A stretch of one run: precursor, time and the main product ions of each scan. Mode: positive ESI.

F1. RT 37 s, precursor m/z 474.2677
#m/z  INTENSITY
89.969  0.05
112.113  0.08
123.043  0.14
147.116  0.05
163.039  0.09
164.073  0.05
165.055  0.23
177.059  0.08
203.123  0.05
222.083  0.10
222.114  1.00
223.117  0.23
224.113  0.05
234.120  0.05
236.127  0.18
237.121  0.06
240.154  0.05
250.979  0.05
257.040  0.05
295.097  0.05
314.700  0.05
319.201  0.05
326.144  0.05
372.906  0.05
373.256  0.05
408.132  0.07
457.212  0.05
474.265  0.34

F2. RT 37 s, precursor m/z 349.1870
#m/z  INTENSITY
123.047  0.12
163.041  0.14
176.994  0.08
193.075  0.06
206.066  0.06
207.998  0.07
211.099  0.08
214.107  0.06
227.031  0.08
237.009  0.11
244.106  0.06
246.987  0.06
247.013  0.08
247.074  0.18
247.954  0.07
255.015  0.12
258.058  0.06
259.030  0.07
261.027  0.10
267.275  0.06
270.008  0.06
270.981  0.08
283.071  0.07
284.043  0.07
285.140  0.07
289.106  0.07
311.188  0.07
349.185  1.00

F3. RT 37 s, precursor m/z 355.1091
#m/z  INTENSITY
89.039  0.07
107.050  0.03
110.063  0.03
117.031  0.03
118.035  0.04
135.046  0.26
136.046  0.04
139.040  0.03
142.049  0.03
145.029  0.20
148.006  0.03
163.039  1.00
164.046  0.13
164.074  0.03
170.993  0.03
171.089  0.03
177.058  0.03
194.976  0.03
201.121  0.03
212.984  0.03
226.089  0.03
233.039  0.03
236.990  0.04
277.103  0.04
292.835  0.03
297.067  0.03
305.142  0.03
353.121  0.03

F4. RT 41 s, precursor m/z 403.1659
#m/z  INTENSITY
95.052  0.09
105.019  0.06
115.958  0.13
116.960  0.06
133.976  0.16
139.038  0.06
147.043  0.06
148.963  0.07
170.977  0.06
178.909  0.06
202.111  0.09
204.070  0.07
212.971  0.07
215.032  0.06
227.057  0.06
227.135  0.08
235.110  0.07
245.037  0.07
247.937  0.15
255.061  0.07
265.945  0.06
270.950  0.06
270.977  0.07
280.922  0.07
289.954  0.06
349.356  0.07
395.977  0.07
403.161  1.00

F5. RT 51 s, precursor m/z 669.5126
#m/z  INTENSITY
137.059  0.07
180.941  0.06
243.065  0.06
243.920  0.06
244.077  0.09
285.913  0.07
331.955  0.06
347.070  0.06
391.221  0.08
391.967  0.06
393.982  0.08
410.188  0.08
413.215  0.07
415.972  0.06
433.100  0.06
475.931  0.07
477.986  0.10
478.025  0.08
514.294  0.06
519.995  0.06
540.011  0.14
543.593  0.07
558.008  0.08
583.011  0.06
602.014  0.10
622.029  1.00
623.026  0.20
623.995  0.07

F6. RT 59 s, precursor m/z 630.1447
#m/z  INTENSITY
129.053  0.06
158.998  0.08
177.005  0.09
201.008  0.14
203.020  0.11
219.017  0.26
237.028  0.08
243.085  0.06
245.038  0.08
287.045  0.08
303.011  0.06
303.050  1.00
304.054  0.24
324.023  0.16
325.034  0.11
331.100  0.85
341.000  0.10
365.077  0.09
377.018  0.39
378.022  0.07
395.025  0.27
396.035  0.07
419.026  0.16
443.020  0.06
445.033  0.07
485.039  0.07
487.086  0.07
503.046  0.12

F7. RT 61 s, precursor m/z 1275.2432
#m/z  INTENSITY
303.052  0.11
363.037  0.15
416.990  0.08
430.999  0.07
440.996  0.05
443.001  0.08
469.988  0.05
502.012  0.07
503.025  0.15
517.023  0.09
518.010  0.06
519.020  1.00
520.022  0.22
521.036  0.14
523.017  0.06
633.142  0.22
634.135  0.07
656.015  0.05
658.002  0.81
659.007  0.40
659.943  0.05
660.003  0.11
663.076  0.07
665.076  0.51
666.077  0.13
667.072  0.09
675.994  0.05
973.185  0.05

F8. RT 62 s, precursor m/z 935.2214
#m/z  INTENSITY
127.037  0.06
129.056  0.08
185.011  0.08
201.009  0.08
203.020  0.09
219.010  0.07
223.029  0.07
237.031  0.11
242.192  0.06
253.038  0.06
269.014  0.07
277.810  0.09
289.825  0.07
303.050  1.00
304.061  0.15
311.107  0.07
334.065  0.09
365.079  0.07
419.024  0.17
445.017  0.06
485.043  0.07
630.150  0.10
630.643  0.10
631.109  0.21
632.082  0.06
649.105  0.40
650.107  0.22
667.123  0.09

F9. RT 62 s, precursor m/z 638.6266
#m/z  INTENSITY
189.003  0.06
219.013  0.09
222.114  0.06
247.931  0.05
303.049  1.00
304.059  0.16
333.099  0.07
374.978  0.05
377.019  0.20
378.021  0.12
392.990  0.09
395.025  0.17
420.019  0.06
427.980  0.09
452.987  0.07
457.267  0.05
459.002  0.05
475.992  0.05
485.030  0.05
503.065  0.09
518.014  0.06
519.017  0.14
520.028  0.05
540.011  0.07
602.024  0.22
622.029  0.39
635.139  0.06
636.151  0.06

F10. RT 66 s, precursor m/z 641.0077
#m/z  INTENSITY
123.048  0.09
125.990  0.07
191.960  0.07
219.148  0.10
220.103  0.07
222.116  0.41
293.184  0.20
316.984  0.08
337.178  0.07
344.964  0.08
373.977  0.12
393.971  0.08
401.207  0.09
439.268  0.11
455.980  0.12
459.208  0.07
518.000  0.10
519.996  0.07
540.003  0.09
543.005  0.08
562.013  0.09
581.999  0.11
602.017  1.00
603.018  0.14
604.027  0.07
621.939  0.07
637.984  0.16
639.336  0.26

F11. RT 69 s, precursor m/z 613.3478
#m/z  INTENSITY
156.115  0.03
175.062  0.03
193.081  0.03
239.097  0.03
265.120  0.03
282.052  0.04
289.996  0.03
303.017  0.05
303.050  0.49
304.047  0.09
305.061  0.04
306.827  0.03
319.235  0.03
319.865  0.03
328.839  0.03
332.162  0.04
337.204  0.06
373.022  0.04
376.927  0.04
435.819  0.03
449.134  0.03
473.084  0.03
512.264  0.03
520.964  0.03
532.027  0.03
558.021  0.05
570.317  0.03
613.340  1.00

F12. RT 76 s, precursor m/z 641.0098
#m/z  INTENSITY
70.955  0.05
128.002  0.06
132.079  0.05
215.049  0.05
222.112  0.12
232.099  0.05
266.068  0.05
286.273  0.05
302.059  0.05
360.099  0.05
371.962  0.12
373.962  0.07
374.937  0.05
406.255  0.06
416.315  0.07
435.987  0.06
465.941  0.05
477.978  0.05
518.013  0.05
525.266  0.05
538.042  0.05
582.014  0.13
602.021  1.00
603.033  0.14
604.021  0.06
619.969  0.06
623.118  0.05
639.328  0.08

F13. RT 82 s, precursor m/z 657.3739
#m/z  INTENSITY
99.994  0.73
175.042  0.56
201.049  0.79
289.187  0.54
303.843  0.72
305.218  0.57
313.205  0.56
318.983  0.63
337.180  0.79
339.126  0.65
340.955  0.56
342.080  0.59
363.143  0.61
367.816  0.61
368.077  0.58
382.871  0.59
439.944  0.65
451.700  0.63
474.050  0.68
484.168  0.54
486.161  0.57
497.111  0.61
532.169  0.56
533.742  0.64
566.491  0.57
597.079  0.57
602.007  1.00
622.021  0.60

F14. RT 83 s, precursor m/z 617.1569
#m/z  INTENSITY
147.050  0.13
207.956  0.12
233.880  0.10
274.006  0.10
274.937  0.13
308.029  0.26
309.048  0.12
309.952  0.10
310.048  0.10
312.174  0.11
324.995  0.18
331.101  0.84
331.962  0.14
332.098  0.15
333.392  0.10
335.172  0.13
347.080  0.11
355.188  0.15
413.981  0.10
455.987  0.24
457.991  0.11
460.899  0.10
472.101  0.12
475.991  0.21
477.986  0.23
506.125  0.10
540.006  1.00
558.026  0.21

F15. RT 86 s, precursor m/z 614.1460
#m/z  INTENSITY
85.021  0.09
117.921  0.11
173.118  0.10
201.012  0.09
201.131  0.12
203.019  0.13
219.015  0.15
247.964  0.11
255.010  0.12
256.216  0.09
261.031  0.13
287.054  1.00
288.054  0.15
296.940  0.10
302.994  0.10
303.051  0.14
304.051  0.11
308.031  0.11
309.037  0.22
321.223  0.09
326.109  0.10
331.099  0.87
331.234  0.09
343.021  0.09
353.959  0.11
379.036  0.19
387.013  0.10
387.064  0.12

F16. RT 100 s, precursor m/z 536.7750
#m/z  INTENSITY
84.082  0.03
85.031  0.04
97.030  0.03
112.077  0.39
113.080  0.04
115.040  0.04
124.114  0.03
127.039  0.12
145.047  0.06
145.102  0.03
149.099  0.03
161.131  0.08
162.138  0.03
163.062  0.03
255.208  0.06
256.212  0.03
414.281  0.03
414.340  0.28
415.337  0.08
456.193  0.03
456.702  0.03
457.198  0.04
479.134  0.07
526.760  0.03
527.764  1.00
528.265  0.52
528.765  0.27
529.260  0.05

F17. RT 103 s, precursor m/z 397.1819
#m/z  INTENSITY
115.934  0.08
115.959  0.13
117.071  0.10
118.067  0.16
131.076  0.08
131.977  0.19
133.970  0.47
136.079  0.07
144.080  0.08
146.097  0.09
162.090  0.09
164.073  0.23
172.980  0.07
190.088  0.96
191.087  0.10
203.990  0.08
236.067  0.07
245.941  0.13
246.923  0.13
247.935  0.12
290.003  0.07
290.920  0.07
329.959  0.08
333.946  0.08
337.204  0.12
351.171  1.00
352.171  0.23
394.963  0.07

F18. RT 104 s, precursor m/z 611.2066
#m/z  INTENSITY
102.057  0.05
129.098  0.05
133.099  0.05
148.117  0.05
153.018  0.17
171.026  0.07
177.037  0.06
177.054  0.11
195.031  0.18
196.031  0.08
204.103  0.05
211.029  0.05
239.180  0.05
253.196  0.07
263.060  0.05
284.248  0.05
284.880  0.05
297.215  0.05
301.067  0.08
303.086  1.00
304.089  0.15
305.087  0.09
346.075  0.06
401.064  0.04
413.110  0.07
416.199  0.06
574.386  0.05
585.515  0.05

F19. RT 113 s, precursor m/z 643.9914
#m/z  INTENSITY
99.099  0.07
130.053  0.07
183.152  0.06
210.086  0.07
217.073  0.08
225.963  0.07
242.049  0.09
288.999  0.07
290.933  0.07
339.218  0.08
340.121  0.08
340.238  0.06
347.075  0.09
393.977  0.06
403.820  0.07
435.109  0.09
477.986  0.06
537.982  0.06
579.962  0.08
582.026  0.08
601.944  0.07
602.027  1.00
603.031  0.21
604.021  0.08
619.978  0.07
622.043  0.06
637.987  0.06
640.977  0.07

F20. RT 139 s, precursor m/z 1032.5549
#m/z  INTENSITY
85.029  0.24
115.045  0.35
130.060  0.26
145.051  0.55
163.053  0.23
177.058  0.29
204.031  0.25
255.205  0.54
273.220  0.27
294.065  0.23
380.304  0.23
396.326  0.90
410.161  0.23
414.338  1.00
415.327  0.34
416.354  0.23
435.267  0.32
576.393  0.53
593.071  0.25
622.063  0.27
659.056  0.23
738.908  0.22
766.709  0.28
872.701  0.24
1028.509  0.31
1029.505  0.54
1030.460  0.30
1030.520  0.52

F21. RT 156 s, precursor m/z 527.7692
#m/z  INTENSITY
96.082  0.06
121.104  0.05
126.127  0.12
127.040  0.06
133.044  0.05
133.086  0.14
145.049  0.07
147.120  0.05
157.102  0.13
159.118  0.08
171.116  0.10
177.115  0.14
185.044  0.07
221.133  0.06
241.077  0.05
253.194  0.14
254.198  0.10
255.210  0.05
375.193  0.05
377.131  0.05
414.335  0.29
415.339  0.09
456.200  0.06
479.136  0.15
518.758  0.19
519.259  0.12
519.743  0.07
527.764  1.00

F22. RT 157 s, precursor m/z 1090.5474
#m/z  INTENSITY
115.041  0.04
127.039  0.03
131.086  0.03
145.050  0.12
149.095  0.08
163.060  0.08
166.121  0.04
223.060  0.02
253.194  0.13
254.200  0.05
271.204  0.07
295.104  0.04
325.114  0.07
365.283  0.07
383.294  0.04
394.311  0.07
412.322  0.05
472.343  0.03
545.347  0.03
574.366  0.03
634.399  0.03
1030.517  1.00
1031.521  0.56
1032.522  0.17
1033.532  0.04
1072.531  0.05
1073.531  0.03
1090.536  0.98

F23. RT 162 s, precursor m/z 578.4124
#m/z  INTENSITY
109.101  0.02
114.092  0.05
121.101  0.02
124.113  0.02
126.128  0.04
145.102  0.03
147.118  0.05
157.101  0.04
159.117  0.04
161.133  0.09
162.136  0.02
173.133  0.02
253.196  0.16
254.198  0.04
255.211  0.28
256.213  0.05
271.206  0.04
273.222  0.03
433.259  0.04
434.261  0.01
435.275  0.05
436.276  0.01
558.378  0.12
559.381  0.06
560.393  0.18
561.396  0.06
562.396  0.01
576.387  1.00

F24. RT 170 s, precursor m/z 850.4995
#m/z  INTENSITY
850.489  1.00

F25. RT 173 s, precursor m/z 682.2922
#m/z  INTENSITY
119.049  0.02
147.045  0.10
148.048  0.01
151.076  0.01
175.039  0.04
177.054  0.04
179.070  0.13
206.059  0.01
207.065  0.31
208.069  0.03
221.081  1.00
222.084  0.11
223.086  0.02
225.079  0.01
403.137  0.03
623.210  0.08
624.214  0.03
682.284  0.06

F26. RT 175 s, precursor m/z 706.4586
#m/z  INTENSITY
602.030  0.01
644.007  0.01
704.432  0.08
706.450  1.00

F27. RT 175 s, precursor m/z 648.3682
#m/z  INTENSITY
89.061  0.02
133.086  0.05
144.076  0.02
147.042  0.01
166.090  0.01
177.112  0.07
188.102  0.02
216.119  0.01
221.138  0.02
240.112  0.01
283.173  0.02
287.148  0.01
331.178  0.01
375.199  0.01
463.247  0.01
523.270  0.01
567.289  0.01
611.326  0.01
613.333  0.01
622.026  0.01
645.350  0.02
645.846  0.03
646.358  0.01
646.852  0.01
648.360  1.00

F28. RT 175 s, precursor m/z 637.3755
#m/z  INTENSITY
89.062  0.24
117.093  0.09
133.086  1.00
134.088  0.14
144.078  0.09
175.101  0.07
177.112  0.82
178.115  0.08
188.103  0.06
195.115  0.06
221.139  0.27
243.122  0.10
255.211  0.08
256.216  0.07
283.180  0.28
287.147  0.22
332.171  0.07
375.201  0.11
393.210  0.07
435.284  0.07
437.236  0.06
479.248  0.07
523.267  0.09
551.316  0.11
576.388  0.25
582.025  0.06
602.018  0.12
613.319  0.10

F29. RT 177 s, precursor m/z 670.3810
#m/z  INTENSITY
89.062  0.03
133.086  0.11
134.090  0.03
163.040  0.02
166.092  0.03
177.111  0.04
188.105  0.02
221.135  0.04
243.126  0.02
283.177  0.03
287.145  0.02
309.200  0.02
319.201  0.02
375.203  0.02
435.209  0.02
481.237  0.02
569.304  0.02
587.178  0.02
595.329  0.02
602.009  0.02
603.021  0.02
613.334  0.02
622.025  0.05
623.036  0.02
667.360  0.02
667.871  0.03
668.364  0.04
670.373  1.00

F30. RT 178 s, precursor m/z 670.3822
#m/z  INTENSITY
133.087  0.03
134.090  0.01
144.077  0.03
166.089  0.01
177.113  0.04
188.103  0.01
210.115  0.01
221.138  0.02
232.130  0.01
265.168  0.01
283.176  0.01
287.141  0.01
309.186  0.01
401.141  0.01
435.217  0.01
508.213  0.01
551.296  0.01
595.349  0.01
602.031  0.01
613.342  0.01
622.026  0.01
633.283  0.01
667.361  0.03
667.867  0.02
668.373  0.02
670.373  1.00

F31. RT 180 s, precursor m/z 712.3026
#m/z  INTENSITY
91.036  0.01
109.030  0.01
119.053  0.01
147.045  0.05
175.036  0.02
176.043  0.02
177.051  0.02
177.112  0.01
179.068  0.03
180.075  0.01
207.066  0.20
207.106  0.01
208.067  0.04
242.885  0.02
251.091  1.00
252.095  0.18
383.339  0.01
403.140  0.03
404.138  0.01
595.342  0.01
622.010  0.01
648.147  0.01
653.221  0.01
708.463  0.01
709.457  0.03
712.293  0.07

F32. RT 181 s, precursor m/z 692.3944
#m/z  INTENSITY
89.062  0.01
133.086  0.05
134.090  0.01
144.077  0.02
166.090  0.02
177.112  0.04
188.104  0.01
221.140  0.01
283.174  0.01
689.378  0.03
689.879  0.02
690.384  0.01
690.882  0.01
692.385  1.00

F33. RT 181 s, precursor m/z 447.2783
#m/z  INTENSITY
87.044  0.05
89.060  0.36
100.074  0.06
102.067  0.13
113.059  0.08
115.062  0.05
117.089  0.06
121.024  0.05
128.040  0.05
128.072  0.17
133.085  0.70
134.089  0.06
139.053  0.05
146.057  0.05
147.048  0.05
158.992  0.05
159.106  0.08
177.111  0.27
239.177  0.05
255.211  0.06
273.219  0.09
287.204  0.05
324.148  0.05
325.158  0.06
356.116  0.05
428.327  0.05
430.331  1.00
431.339  0.18

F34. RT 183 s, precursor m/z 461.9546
#m/z  INTENSITY
80.058  0.06
87.045  0.13
89.060  0.53
102.067  0.10
111.071  0.08
113.059  0.05
115.071  0.08
124.079  0.05
131.069  0.06
133.086  1.00
134.089  0.09
142.050  0.04
144.084  0.06
145.085  0.04
152.059  0.04
160.078  0.04
161.132  0.04
175.096  0.05
177.113  0.30
178.114  0.07
195.109  0.05
207.104  0.05
219.126  0.05
221.139  0.11
239.148  0.10
287.201  0.04
297.100  0.04
297.126  0.06

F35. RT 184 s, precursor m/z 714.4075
#m/z  INTENSITY
89.059  0.01
133.086  0.07
144.077  0.02
166.092  0.02
177.113  0.05
188.104  0.02
210.118  0.01
221.138  0.02
283.175  0.02
437.230  0.01
711.395  0.03
711.890  0.03
712.396  0.02
714.398  1.00

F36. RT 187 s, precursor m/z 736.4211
#m/z  INTENSITY
89.061  0.02
117.093  0.01
133.086  0.08
144.078  0.04
166.085  0.01
177.112  0.07
188.102  0.03
210.118  0.01
221.136  0.02
232.128  0.01
254.142  0.01
283.174  0.02
551.295  0.01
567.296  0.01
569.308  0.01
622.028  0.01
727.416  0.01
733.402  0.03
733.917  0.02
734.406  0.02
736.411  1.00

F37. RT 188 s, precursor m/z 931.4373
#m/z  INTENSITY
123.044  0.03
147.044  0.22
148.050  0.03
150.090  0.05
219.151  0.31
222.112  0.41
223.116  0.06
291.171  0.23
292.174  0.04
293.102  0.13
293.186  0.44
294.107  0.03
294.187  0.08
383.192  0.03
439.266  0.19
440.267  0.11
457.277  0.12
458.282  0.06
512.273  0.05
603.312  0.04
621.325  0.37
622.328  0.14
639.335  0.70
640.333  0.24
641.347  0.05
731.378  0.03
929.425  0.03
931.428  1.00

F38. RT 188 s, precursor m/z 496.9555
#m/z  INTENSITY
89.060  0.35
102.069  0.11
131.070  0.10
133.086  1.00
134.088  0.11
144.079  0.15
177.111  0.86
178.112  0.10
207.054  0.17
221.139  0.14
251.079  0.19
277.095  0.10
283.173  0.10
287.147  0.10
305.154  0.10
331.170  0.11
349.182  0.35
375.205  0.14
393.210  0.26
419.215  0.10
437.235  0.33
438.233  0.09
479.246  0.09
481.261  0.34

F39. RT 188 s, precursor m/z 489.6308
#m/z  INTENSITY
87.043  0.09
89.062  0.31
102.067  0.03
113.063  0.03
117.090  0.04
124.083  0.04
131.069  0.04
133.047  0.03
133.086  1.00
134.088  0.08
137.059  0.04
146.091  0.03
175.097  0.03
177.065  0.03
177.111  0.43
178.115  0.03
201.054  0.03
207.051  0.05
221.134  0.07
222.117  0.03
239.152  0.05
251.068  0.03
261.129  0.03
264.977  0.03
283.173  0.05
327.216  0.03
349.193  0.03
481.255  0.05

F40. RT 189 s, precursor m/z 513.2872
#m/z  INTENSITY
89.062  0.08
133.085  0.27
144.076  0.13
147.040  0.08
166.090  0.10
177.112  0.26
188.104  0.06
196.086  0.06
207.053  0.10
221.138  0.06
233.069  0.10
251.079  0.15
262.125  0.06
277.096  0.12
511.274  0.43
511.609  0.40
513.281  1.00

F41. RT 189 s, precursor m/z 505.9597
#m/z  INTENSITY
89.061  0.25
131.068  0.11
133.085  0.95
139.052  0.11
144.078  0.21
166.091  0.18
174.072  0.19
177.111  1.00
178.114  0.11
195.101  0.13
196.086  0.13
199.093  0.14
218.103  0.11
221.140  0.28
233.072  0.16
243.116  0.11
251.079  0.21
277.098  0.22
283.172  0.14
287.147  0.14
305.156  0.11
347.165  0.13
349.181  0.11
375.198  0.13
391.194  0.12
479.243  0.13
481.260  0.21
482.265  0.10

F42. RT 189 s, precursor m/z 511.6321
#m/z  INTENSITY
89.061  0.20
133.085  1.00
138.034  0.13
144.077  0.44
174.074  0.15
177.111  0.53
182.059  0.14
199.095  0.14
207.055  0.20
218.102  0.14
221.136  0.27
233.069  0.23
240.110  0.15
251.079  0.36
277.095  0.30
283.174  0.14
321.124  0.16
331.170  0.14

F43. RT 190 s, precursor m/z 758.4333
#m/z  INTENSITY
89.059  0.22
102.066  0.14
117.092  0.16
133.086  1.00
144.079  0.44
157.088  0.13
166.089  0.22
177.112  0.75
178.115  0.19
188.109  0.19
199.091  0.11
210.117  0.13
221.138  0.23
283.169  0.10
287.149  0.11
331.172  0.18
479.240  0.10
657.363  0.16
701.391  0.10
727.418  0.13
755.423  0.28
755.916  0.16
756.915  0.17

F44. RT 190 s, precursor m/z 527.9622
#m/z  INTENSITY
89.059  0.03
133.086  0.11
144.076  0.06
166.090  0.05
177.111  0.14
188.102  0.07
207.053  0.04
210.116  0.05
221.138  0.08
232.128  0.04
233.072  0.04
251.081  0.07
277.095  0.09
525.284  0.04
525.950  0.32
526.284  0.36
527.954  1.00

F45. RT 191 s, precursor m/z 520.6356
#m/z  INTENSITY
89.060  0.25
133.086  1.00
139.052  0.09
144.077  0.25
152.061  0.12
166.090  0.26
174.072  0.16
177.112  0.93
178.118  0.09
188.103  0.11
199.094  0.14
210.116  0.12
221.139  0.31
243.121  0.09
251.082  0.09
277.093  0.09
283.173  0.17
287.145  0.10
331.172  0.10
435.221  0.09
437.230  0.14
481.264  0.13

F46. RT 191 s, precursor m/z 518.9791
#m/z  INTENSITY
89.061  0.32
133.085  1.00
144.077  0.27
152.059  0.09
166.089  0.19
174.072  0.19
177.112  0.83
178.119  0.07
188.100  0.09
196.086  0.12
199.092  0.11
221.139  0.25
233.069  0.07
277.096  0.10
283.176  0.09
287.148  0.09
347.163  0.09
349.186  0.09
375.198  0.09
391.191  0.08
393.207  0.13
435.213  0.07
437.232  0.15
479.249  0.08
481.256  0.13

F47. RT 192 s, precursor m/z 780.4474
#m/z  INTENSITY
89.062  0.03
133.085  0.07
134.089  0.01
144.077  0.03
166.091  0.05
177.113  0.06
178.115  0.01
188.102  0.03
207.064  0.01
221.139  0.04
232.127  0.01
243.124  0.01
255.210  0.01
277.104  0.01
283.176  0.02
287.150  0.01
369.117  0.01
569.308  0.01
614.342  0.01
622.036  0.01
699.368  0.01
701.390  0.01
766.450  0.01
777.425  0.03
777.931  0.02
778.423  0.03
778.939  0.01
780.436  1.00

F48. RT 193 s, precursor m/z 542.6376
#m/z  INTENSITY
89.061  0.10
133.085  0.43
144.077  0.22
166.090  0.13
177.111  0.33
188.103  0.18
207.054  0.10
210.117  0.10
221.139  0.13
240.113  0.09
251.080  0.11
277.095  0.11
540.624  1.00
540.960  0.83

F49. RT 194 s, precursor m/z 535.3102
#m/z  INTENSITY
89.060  0.35
133.085  1.00
134.089  0.12
144.078  0.44
152.061  0.12
166.091  0.27
174.074  0.15
175.096  0.08
177.112  0.95
178.114  0.09
188.104  0.28
196.085  0.11
199.094  0.12
210.117  0.14
221.138  0.39
251.078  0.12
283.176  0.17
287.146  0.10
331.170  0.13
375.200  0.13
391.194  0.10
393.211  0.14
435.217  0.10
463.250  0.09
479.246  0.13
507.281  0.08
523.270  0.09
525.290  0.21

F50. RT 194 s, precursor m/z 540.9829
#m/z  INTENSITY
89.060  0.31
133.086  1.00
138.032  0.15
144.077  0.58
147.038  0.17
166.090  0.35
174.073  0.16
177.111  0.91
188.103  0.35
204.074  0.15
207.053  0.18
210.117  0.19
218.098  0.18
221.137  0.32
251.079  0.32
277.095  0.25
525.284  0.18

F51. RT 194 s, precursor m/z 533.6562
#m/z  INTENSITY
89.060  0.36
102.068  0.07
131.071  0.05
133.085  1.00
139.050  0.05
144.077  0.15
152.058  0.05
166.090  0.05
174.072  0.09
175.096  0.07
177.112  0.74
178.113  0.08
188.104  0.14
196.084  0.05
199.092  0.08
221.139  0.22
239.149  0.07
251.082  0.06
283.173  0.10
287.148  0.07
331.172  0.05
349.185  0.06
375.200  0.08
393.206  0.07
419.229  0.05
479.248  0.05
481.263  0.11
525.286  0.11

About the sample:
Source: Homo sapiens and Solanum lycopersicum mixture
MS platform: maXis
Material: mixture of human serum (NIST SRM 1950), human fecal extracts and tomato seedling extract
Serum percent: 0
Extract: 70/30 methanol/water, SPE Oasis HLB
Dataset: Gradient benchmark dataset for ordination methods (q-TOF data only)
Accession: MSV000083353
